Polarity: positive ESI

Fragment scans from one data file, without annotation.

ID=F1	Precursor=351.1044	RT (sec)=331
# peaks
51.940=100%
56.965=65%
211.034=54%
211.021=52%
70.065=45%
67.934=42%
$$$$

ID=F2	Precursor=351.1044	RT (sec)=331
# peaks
51.940=100%
211.033=61%
67.934=46%
56.965=38%
70.065=33%
$$$$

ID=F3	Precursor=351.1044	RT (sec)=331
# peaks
211.027=100%
51.940=76%
70.065=58%
218.868=49%
219.876=44%
56.965=42%
91.054=36%
$$$$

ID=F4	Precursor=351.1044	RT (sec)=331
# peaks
218.868=100%
211.026=44%
51.940=38%
204.889=29%
70.065=27%
$$$$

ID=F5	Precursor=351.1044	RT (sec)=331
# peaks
211.029=100%
51.940=96%
56.965=52%
67.934=40%
70.065=38%
$$$$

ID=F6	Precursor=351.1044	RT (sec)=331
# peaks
211.030=100%
51.940=85%
218.868=54%
70.065=52%
56.964=51%
67.934=42%
219.876=37%
$$$$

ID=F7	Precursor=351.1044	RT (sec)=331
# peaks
211.034=100%
51.940=99%
218.868=73%
67.934=54%
70.065=52%
56.965=42%
$$$$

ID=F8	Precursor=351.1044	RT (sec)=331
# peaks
51.940=100%
211.026=69%
56.965=42%
70.065=24%
$$$$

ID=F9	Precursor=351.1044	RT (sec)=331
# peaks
211.022=100%
70.065=84%
51.940=73%
56.965=71%
211.035=63%
67.934=51%
218.869=51%
$$$$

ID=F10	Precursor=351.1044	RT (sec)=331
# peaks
218.868=100%
211.023=90%
70.065=67%
51.940=44%
$$$$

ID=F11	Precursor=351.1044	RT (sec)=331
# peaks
211.030=100%
218.868=98%
51.940=37%
70.065=37%
204.889=36%
226.893=31%
$$$$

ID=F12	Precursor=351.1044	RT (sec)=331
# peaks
211.032=100%
51.940=86%
70.065=53%
218.868=52%
67.934=43%
56.965=40%
$$$$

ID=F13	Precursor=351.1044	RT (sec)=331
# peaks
218.868=100%
211.023=66%
70.065=51%
51.940=26%
211.036=25%
$$$$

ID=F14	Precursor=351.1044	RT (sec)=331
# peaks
51.940=100%
211.022=58%
56.965=47%
211.035=41%
70.065=38%
67.934=35%
$$$$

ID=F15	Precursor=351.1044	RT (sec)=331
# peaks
218.868=100%
211.025=72%
51.940=44%
70.065=38%
$$$$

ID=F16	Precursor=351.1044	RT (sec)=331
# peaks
211.028=100%
51.940=46%
218.868=39%
56.965=32%
70.065=30%
$$$$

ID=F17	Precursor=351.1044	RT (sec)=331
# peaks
351.104=100%
218.868=1%
189.052=1%
70.065=1%
$$$$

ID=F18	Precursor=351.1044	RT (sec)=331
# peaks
351.105=100%
248.139=4%
70.065=3%
$$$$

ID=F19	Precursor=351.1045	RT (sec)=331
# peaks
351.104=100%
$$$$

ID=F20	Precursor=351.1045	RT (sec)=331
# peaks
351.105=100%
189.052=1%
216.458=1%
70.064=1%
$$$$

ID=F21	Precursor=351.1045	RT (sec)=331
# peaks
351.105=100%
70.065=3%
248.139=3%
201.007=2%
56.965=2%
189.052=2%
$$$$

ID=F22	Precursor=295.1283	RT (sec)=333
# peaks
295.128=100%
$$$$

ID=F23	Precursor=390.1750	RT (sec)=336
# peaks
390.175=100%
$$$$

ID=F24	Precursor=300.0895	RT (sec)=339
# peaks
300.090=100%
$$$$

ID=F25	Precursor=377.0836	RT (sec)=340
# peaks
377.084=100%
56.964=17%
215.051=16%
70.065=16%
$$$$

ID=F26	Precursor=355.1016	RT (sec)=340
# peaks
355.102=100%
$$$$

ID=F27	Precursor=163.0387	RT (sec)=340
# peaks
163.039=100%
$$$$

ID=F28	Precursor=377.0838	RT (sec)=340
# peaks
377.084=100%
$$$$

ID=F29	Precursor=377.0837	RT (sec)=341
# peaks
377.084=100%
215.051=3%
$$$$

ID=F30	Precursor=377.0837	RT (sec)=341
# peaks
145.028=100%
221.029=81%
56.965=78%
117.033=76%
70.065=71%
135.044=65%
116.986=64%
89.038=61%
$$$$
